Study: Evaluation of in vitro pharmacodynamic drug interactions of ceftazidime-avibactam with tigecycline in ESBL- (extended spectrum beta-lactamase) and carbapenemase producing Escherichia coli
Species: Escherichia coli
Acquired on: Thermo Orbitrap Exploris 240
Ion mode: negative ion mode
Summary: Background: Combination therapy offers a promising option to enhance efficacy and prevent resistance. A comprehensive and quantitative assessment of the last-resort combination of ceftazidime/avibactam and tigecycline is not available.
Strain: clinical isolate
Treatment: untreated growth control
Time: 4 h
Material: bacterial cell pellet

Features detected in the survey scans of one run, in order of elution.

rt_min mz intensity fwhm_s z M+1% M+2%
0.69 149.0097 1.1e5 2 - - -
0.69 625.5044 1.0e5 3 - - -
0.69 513.4527 9.9e4 2 - - -
0.70 451.4525 1.7e6 5 1 33 -
0.70 407.3900 1.7e6 4 1 26 -
0.70 194.9060 1.7e6 4 - - -
0.70 132.8680 1.6e6 7 - - -
0.70 493.4993 1.3e6 4 1 35 -
0.70 423.4213 9.4e5 4 1 30 -
0.70 535.5461 9.3e5 4 1 33 -
0.70 449.4368 9.1e5 4 1 37 -
0.70 310.2754 8.8e5 4 1 18 -
0.70 491.4836 8.6e5 4 1 29 -
0.70 485.2828 8.4e5 6 - - -
0.70 465.4680 8.4e5 4 1 33 -
0.70 366.3383 8.3e5 4 1 28 -
0.70 134.8649 7.9e5 4 - - -
0.70 403.2357 7.5e5 6 - - -
0.70 396.2186 6.8e5 3 1 25 -
0.70 396.3489 6.7e5 4 - - -
0.70 428.3751 6.6e5 4 1 26 -
0.70 726.5586 5.6e5 4 - - -
0.70 571.4974 5.5e5 5 1 31 -
0.70 351.3273 5.3e5 6 1 22 -
0.70 577.5931 5.2e5 4 1 55 -
0.70 134.8663 4.9e5 7 - - -
0.70 533.5303 4.4e5 4 1 42 -
0.70 136.8634 4.2e5 5 - - -
0.70 395.3898 4.1e5 6 - - -
0.70 619.6396 3.3e5 4 1 54 -
0.70 297.0472 3.2e5 6 - - -
0.70 575.5772 3.1e5 3 1 39 -
0.70 442.3905 2.8e5 2 - - -
0.70 296.2597 2.8e5 3 - - -
0.70 471.4424 2.8e5 4 - - -
0.70 701.5301 2.8e5 3 - - -
0.70 393.3745 2.8e5 4 - - -
0.70 314.0781 2.7e5 7 - - -
0.70 626.5476 2.7e5 4 - - -
0.70 421.4055 2.6e5 5 - - -
0.70 386.3284 2.5e5 3 - - -
0.70 465.4318 2.4e5 4 - - -
0.70 412.3804 2.4e5 2 - - -
0.70 485.4216 2.4e5 5 - - -
0.70 443.3747 2.4e5 4 - - -
0.70 513.4890 2.2e5 2 - - -
0.70 351.2336 2.0e5 3 - - -
0.70 435.4212 2.0e5 4 - - -
0.70 401.3642 2.0e5 2 - - -
0.70 429.3953 2.0e5 4 - - -
0.70 166.0406 2.0e5 4 - - -
0.70 270.2077 1.9e5 3 - - -
0.70 352.3228 1.8e5 4 - - -
0.70 328.2861 1.8e5 2 - - -
0.70 167.0716 1.7e5 4 - - -
0.70 415.3438 1.7e5 3 - - -
0.70 282.2442 1.5e5 4 - - -
0.70 429.3592 1.4e5 3 - - -
0.70 597.5827 1.3e5 2 - - -
0.70 578.5269 1.3e5 4 - - -
0.70 444.3699 1.3e5 3 - - -
0.70 521.5306 1.2e5 3 - - -
0.70 653.5357 1.2e5 3 - - -
0.70 487.4373 1.1e5 2 - - -
0.70 369.3493 1.0e5 2 - - -
0.70 121.0297 9.7e4 3 - - -
0.71 61.0181 2.0e6 9 - - -
0.71 365.3431 1.7e6 5 1 25 14
0.71 381.3745 1.7e6 6 1 24 -
0.71 233.1912 1.2e6 5 1 16 -
0.71 250.1450 1.2e6 4 - - -
0.71 453.3954 9.5e5 6 1 29 -
0.71 419.2304 8.6e5 5 1 25 -
0.71 412.3439 5.8e5 6 - - -
0.71 437.2412 5.7e5 4 - - -
0.71 507.5149 5.3e5 4 1 51 -
0.71 372.3126 5.2e5 4 - - -
0.71 549.5617 4.3e5 4 1 39 -
0.71 422.2308 3.8e5 5 - - -
0.71 401.3280 2.6e5 4 - - -
0.71 591.6086 2.6e5 4 - - -
0.71 408.2064 2.5e5 4 - - -
0.71 359.3171 2.4e5 7 - - -
0.71 437.4368 2.3e5 3 - - -
0.71 91.0221 2.3e5 6 - - -
0.71 414.3596 2.3e5 3 - - -
0.71 507.4783 2.0e5 4 - - -
0.71 338.3068 1.9e5 3 - - -
0.71 220.1469 1.8e5 7 - - -
0.71 633.6558 1.8e5 3 - - -
0.71 463.4525 1.7e5 4 - - -
0.71 549.5257 1.7e5 2 - - -
0.71 167.0380 1.4e5 4 - - -
0.71 445.3903 1.3e5 3 - - -
0.71 505.4994 1.3e5 2 - - -
0.71 439.3795 1.2e5 3 - - -
0.71 387.3123 1.1e5 3 - - -
0.72 171.0679 1.2e6 2 - - -
0.72 157.0522 7.9e5 2 - - -
0.72 213.0896 7.0e5 2 - - -
0.72 417.3230 6.5e5 6 - - -
0.72 198.0787 6.3e5 2 - - -
0.72 225.0896 6.2e5 5 - - -
0.72 406.2355 4.7e5 4 - - -
0.72 172.0630 4.5e5 2 - - -
0.72 428.3385 4.2e5 7 - - -
0.72 389.2917 4.2e5 5 - - -
0.72 183.0678 4.2e5 4 - - -
0.72 175.0627 4.0e5 6 - - -
0.72 187.0627 3.5e5 3 - - -
0.72 184.0630 3.5e5 7 - - -
0.72 204.9349 3.5e5 2 - - -
0.72 190.0736 2.5e5 6 - - -
0.72 275.0114 2.2e5 3 - - -
0.72 617.6238 1.3e5 3 - - -
0.72 413.3278 1.0e5 3 - - -
0.73 317.1396 5.4e5 5 - - -
0.73 320.1618 5.2e5 4 - - -
0.73 410.3281 2.9e5 4 - - -
0.73 195.9061 2.7e5 4 - - -
0.73 415.3071 2.0e5 3 - - -
0.73 247.1704 1.7e5 3 - - -
0.73 399.3123 1.2e5 3 - - -
0.74 353.3430 7.4e5 5 1 22 -
0.74 408.2146 6.5e5 6 - - -
0.74 349.2422 5.2e5 6 - - -
0.74 423.3851 2.7e5 4 - - -
0.74 388.2250 2.3e5 4 - - -
0.74 359.2809 2.2e5 7 - - -
0.74 714.5790 2.1e5 4 - - -
0.74 301.2751 1.9e5 4 - - -
0.74 251.1485 1.6e5 6 - - -
0.74 375.3122 1.3e5 4 - - -
0.75 381.2324 2.0e6 3 - - -
0.75 658.5163 1.8e6 4 1 41 -
0.75 167.8369 1.7e6 10 - - -
0.75 402.2327 1.6e6 3 - - -
0.75 295.2643 1.5e6 6 1 27 -
0.75 410.2223 1.5e6 3 1 22 33
0.75 353.2161 1.4e6 4 1 21 -
0.75 421.2271 1.3e6 6 - - -
0.75 321.2108 1.3e6 4 1 17 -
0.75 337.3116 1.2e6 5 1 28 -
0.75 309.2801 1.1e6 5 1 25 -
0.75 239.1654 9.6e5 4 - - -
0.75 425.2584 9.3e5 3 - - -
0.75 167.1443 8.3e5 4 - - -
0.75 254.1399 7.8e5 3 - - -
0.75 171.8320 7.6e5 4 - - -
0.75 700.4364 7.5e5 3 - - -
0.75 430.2638 6.9e5 4 - - -
0.75 489.3255 6.5e5 4 - - -
0.75 714.4513 6.4e5 4 1 56 -
0.75 194.0824 4.1e5 4 - - -
0.75 381.3381 3.8e5 6 - - -
0.75 365.2681 3.7e5 4 - - -
0.75 367.2321 3.6e5 5 - - -
0.75 136.8919 3.1e5 4 - - -
0.75 426.2173 2.9e5 3 - - -
0.75 403.2892 2.0e5 7 - - -
0.75 623.5983 1.9e5 4 - - -
0.75 553.5201 1.8e5 5 - - -
0.75 404.2198 1.8e5 6 - - -
0.75 219.1392 1.7e5 5 - - -
0.75 395.3540 1.7e5 3 - - -
0.75 395.2633 1.5e5 5 - - -
0.76 539.5047 1.5e6 5 1 43 -
0.76 630.4849 1.5e6 5 1 51 -
0.76 309.1744 1.5e6 4 - - -
0.76 567.5356 1.3e6 4 1 57 -
0.76 240.0594 1.1e6 4 - - -
0.76 249.1498 9.0e5 4 - - -
0.76 353.2010 7.7e5 4 - - -
0.76 191.1080 7.5e5 4 - - -
0.76 70.8167 6.6e5 4 - - -
0.76 298.1659 6.5e5 4 - - -
0.76 461.2943 6.4e5 4 - - -
0.76 329.2702 4.8e5 3 - - -
0.76 224.0281 4.4e5 5 - - -
0.76 421.2995 4.3e5 7 - - -
0.76 225.1499 4.2e5 3 - - -
0.76 686.4200 4.1e5 5 - - -
0.76 280.2364 3.8e5 4 - - -
0.76 177.0922 3.5e5 4 - - -
0.76 417.2117 3.4e5 6 - - -
0.76 365.2372 3.3e5 4 - - -
0.76 469.2842 3.2e5 5 - - -
0.76 397.2271 3.1e5 6 - - -
0.76 595.5669 3.1e5 4 - - -
0.76 301.1661 3.1e5 4 - - -
0.76 259.2279 3.0e5 6 - - -
0.76 315.2543 2.9e5 9 - - -
0.76 317.2699 2.9e5 7 - - -
0.76 373.2601 2.8e5 3 - - -
0.76 640.4001 2.8e5 4 - - -
0.76 275.2228 2.8e5 7 - - -
0.76 199.1342 2.6e5 5 - - -
0.76 397.3330 2.4e5 4 - - -
0.76 314.1613 2.3e5 6 - - -
0.76 373.2962 2.0e5 4 - - -
0.76 387.3488 2.0e5 5 - - -
0.76 404.2390 1.8e5 6 - - -
0.76 317.2333 1.6e5 7 - - -
0.77 351.2214 2.0e6 4 - - -
0.77 511.4734 1.1e6 4 1 30 -
0.77 134.8948 9.3e5 5 - - -
0.77 417.2513 3.7e5 6 - - -
0.77 393.2687 3.2e5 4 - - -
0.77 246.1501 3.1e5 5 - - -
0.77 87.0452 3.1e5 11 - - -
0.77 233.1759 1.7e5 7 - - -
0.77 355.2858 1.6e5 6 - - -
0.78 63.8088 5.7e5 5 - - -
0.78 353.3066 5.6e5 5 - - -
0.78 179.1079 4.0e5 4 - - -
0.78 137.0246 3.9e5 4 - - -
0.78 206.1187 3.7e5 4 - - -
0.78 345.2287 1.9e5 8 - - -
0.79 279.2331 1.3e6 5 - - -
0.79 169.0872 8.9e5 6 - - -
0.79 233.0820 4.9e5 5 - - -
0.79 63.8083 2.3e5 7 - - -
0.80 199.0169 1.9e6 6 1 12 32
0.80 290.1973 3.4e5 4 - - -
0.80 337.1849 2.7e5 6 - - -
0.80 361.2240 1.5e5 7 - - -
0.81 120.9013 9.9e5 7 - - -
0.81 149.0610 6.8e5 2 - - -
0.81 286.2026 4.2e5 4 - - -
0.81 771.5180 3.0e5 4 - - -
0.81 283.1553 2.8e5 6 - - -
0.81 801.5645 2.6e5 6 1 63 -
0.81 311.2593 2.5e5 5 - - -
0.81 225.7959 2.5e5 6 - - -
0.81 341.3065 2.3e5 8 - - -
0.81 313.2750 1.9e5 2 - - -
0.81 163.0766 1.6e5 5 - - -
0.82 731.4863 1.8e6 5 1 39 -
0.82 225.1861 1.7e6 4 - - -
0.82 83.0584 1.0e6 4 - - -
0.82 283.2280 3.7e5 6 - - -
0.82 295.2279 3.5e5 4 - - -
0.82 223.7985 3.3e5 10 - - -
0.82 83.1699 3.3e5 4 - - -
0.82 743.4864 2.9e5 4 - - -
0.82 309.1535 2.8e5 2 - - -
0.82 311.2230 2.4e5 6 - - -
0.82 84.7272 1.5e5 4 - - -
0.82 363.2394 1.4e5 4 - - -
0.83 707.4869 1.7e6 5 1 48 12
0.83 717.4708 1.3e6 6 1 49 -
0.83 299.2593 1.1e6 4 1 28 -
0.83 679.4550 8.6e5 4 1 29 -
0.83 81.5011 8.3e5 5 - - -
0.83 211.1705 6.8e5 4 - - -
0.83 79.9438 6.3e5 5 - - -
0.83 247.1705 3.3e5 4 - - -
0.83 763.5130 2.9e5 4 1 76 -
0.83 82.8345 2.8e5 4 - - -
0.83 84.6157 2.8e5 3 - - -
0.83 225.1497 2.5e5 4 - - -
0.83 85.9491 2.5e5 5 - - -
0.83 81.6126 2.5e5 5 - - -
0.83 165.0922 2.4e5 4 - - -
0.83 317.1971 1.6e5 4 - - -
0.83 84.3917 1.0e5 4 - - -
0.84 269.2123 1.2e6 4 1 27 -
0.84 255.1968 1.1e6 4 - - -
0.84 722.5066 7.8e5 4 1 36 -
0.84 665.4395 7.2e5 5 1 47 -
0.84 297.1707 4.6e5 3 - - -
0.84 313.2022 2.5e5 4 - - -
0.84 285.2434 2.3e5 3 - - -
0.84 261.1496 2.3e5 4 - - -
0.84 303.1814 2.1e5 3 - - -
0.84 80.0553 2.0e5 4 - - -
0.84 267.1967 1.8e5 4 - - -
0.84 305.1970 1.8e5 4 - - -
0.84 271.1916 1.7e5 8 - - -
0.85 239.1291 2.0e6 4 - - -
0.85 155.0716 1.2e6 4 - - -
0.85 271.2280 1.0e6 4 - - -
0.85 113.0609 8.5e5 4 - - -
0.85 183.1393 5.7e5 4 - - -
0.85 99.0452 4.8e5 3 - - -
0.85 195.1391 4.8e5 5 - - -
0.85 305.1608 4.3e5 4 - - -
0.85 257.1397 3.2e5 3 - - -
0.85 97.0659 2.9e5 7 - - -
0.85 279.0907 2.9e5 3 - - -
0.85 313.2386 2.5e5 4 - - -
0.85 247.1916 2.4e5 4 - - -
0.85 251.1291 2.4e5 6 - - -
0.85 229.1810 2.2e5 4 - - -
0.85 287.1866 2.1e5 6 - - -
0.85 283.1915 1.8e5 4 - - -
0.85 253.1811 1.8e5 3 - - -
0.85 211.0978 1.6e5 4 - - -
0.85 645.4494 1.5e5 2 - - -
0.85 295.1375 1.5e5 3 - - -
0.85 735.4815 1.4e5 4 - - -
0.85 285.1345 1.4e5 4 - - -
0.86 311.1866 1.2e6 3 - - -
0.86 277.1446 6.3e5 2 - - -
0.86 243.1967 5.6e5 2 - - -
0.86 298.0248 5.1e5 2 - - -
0.86 241.1811 4.7e5 3 - - -
0.86 236.1056 4.4e5 3 - - -
0.86 363.2032 4.2e5 4 - - -
0.86 241.1083 3.9e5 3 - - -
0.86 221.8007 3.4e5 6 - - -
0.86 321.1556 2.7e5 4 - - -
0.86 257.2123 2.4e5 5 - - -
0.86 379.1979 2.4e5 3 - - -
0.86 225.1134 2.3e5 8 - - -
0.86 259.1552 2.1e5 6 - - -
0.86 321.1919 2.1e5 3 - - -
0.86 137.0610 2.0e5 2 - - -
0.86 111.0453 1.9e5 3 - - -
0.86 229.1446 1.8e5 4 - - -
0.86 224.1658 1.8e5 2 - - -
0.86 243.1238 1.7e5 4 - - -
0.86 162.9826 1.7e5 2 - - -
0.86 95.0503 1.4e5 3 - - -
0.86 183.0220 1.2e5 4 - - -
0.86 245.1396 1.1e5 4 - - -
0.86 257.1759 1.0e5 3 - - -
0.86 267.0717 1.0e5 4 - - -
0.86 285.2073 9.3e4 3 - - -
0.87 209.1549 7.2e5 3 - - -
0.87 269.1396 6.1e5 4 - - -
0.87 78.0572 5.5e5 2 - - -
0.87 169.1236 4.2e5 4 - - -
0.87 227.1654 3.9e5 3 - - -
0.87 227.1290 2.3e5 11 - - -
0.87 266.0745 2.3e5 14 - - -
0.87 186.1137 1.8e5 4 - - -
0.87 201.1498 1.7e5 2 - - -
0.87 243.1603 1.7e5 3 - - -
0.87 273.1345 1.3e5 2 - - -
0.87 283.1665 1.3e5 2 - - -
0.87 523.3041 1.1e5 2 - - -
0.87 167.0716 1.0e5 3 - - -
0.88 242.1763 2.1e6 2 - - -
0.88 253.1447 1.5e6 2 - - -
0.88 143.1079 1.4e6 2 - - -
0.88 674.4762 1.1e6 7 1 39 -
0.88 249.1133 8.9e5 2 - - -
0.88 509.2886 7.5e5 2 - - -
0.88 700.4918 7.0e5 8 1 46 -
0.88 483.2732 6.1e5 2 - - -
0.88 634.4453 5.8e5 6 1 35 -
0.88 213.1498 5.5e5 3 - - -
0.88 155.1079 5.1e5 3 - - -
0.88 686.4762 4.3e5 8 1 37 -
0.88 215.1654 2.2e5 4 - - -
0.88 173.1185 2.2e5 3 - - -
0.88 251.0594 2.1e5 7 - - -
0.88 185.1185 1.6e5 4 - - -
0.88 632.4294 1.2e5 5 - - -
0.88 219.1027 1.2e5 2 - - -
0.88 261.1344 1.1e5 2 - - -
0.88 181.0984 8.1e4 3 - - -
0.89 660.4608 1.1e6 7 1 44 -
0.89 648.4607 2.8e5 7 - - -
0.89 416.3751 2.6e5 2 - - -
0.89 757.5574 2.6e5 7 1 39 -
0.89 76.5000 2.5e5 8 - - -
0.89 200.9996 1.5e5 8 - - -
0.89 692.5142 1.2e5 7 - - -
0.89 133.0144 9.4e4 6 - - -
0.89 215.1289 8.2e4 4 - - -
0.90 61.9884 1.1e6 4 - - -
0.90 141.0171 1.0e6 4 - - -
0.90 134.8948 9.6e5 3 - - -
0.90 676.4925 6.1e5 9 1 49 -
0.90 78.0573 5.8e5 7 - - -
0.90 277.1230 1.0e5 4 - - -
0.90 745.5582 9.5e4 7 - - -
0.91 201.0257 2.7e5 6 - - -
0.91 79.6146 2.5e5 4 - - -
0.91 191.0199 2.4e5 6 - - -
0.91 78.1688 1.7e5 8 - - -
0.91 121.0297 1.6e5 21 - - -
0.91 96.9698 1.0e5 4 - - -
0.92 756.5542 5.6e5 9 - - -
0.92 179.0383 2.8e5 8 - - -
0.93 61.9884 1.2e6 2 - - -
0.93 731.5425 1.0e6 9 1 27 -
0.93 721.5009 4.1e5 4 - - -
0.93 102.0562 1.2e5 9 - - -
0.93 127.0014 1.0e5 24 - - -
0.95 135.8949 1.4e5 17 - - -
0.97 61.0182 2.1e6 12 - - -
0.97 61.9885 1.4e6 3 - - -
0.98 129.0559 4.8e5 9 - - -
0.99 61.9884 1.4e6 6 - - -
1.00 141.0171 8.8e5 3 - - -
1.00 376.1652 1.2e5 8 1 17 -
1.01 340.1882 1.7e5 6 1 17 -
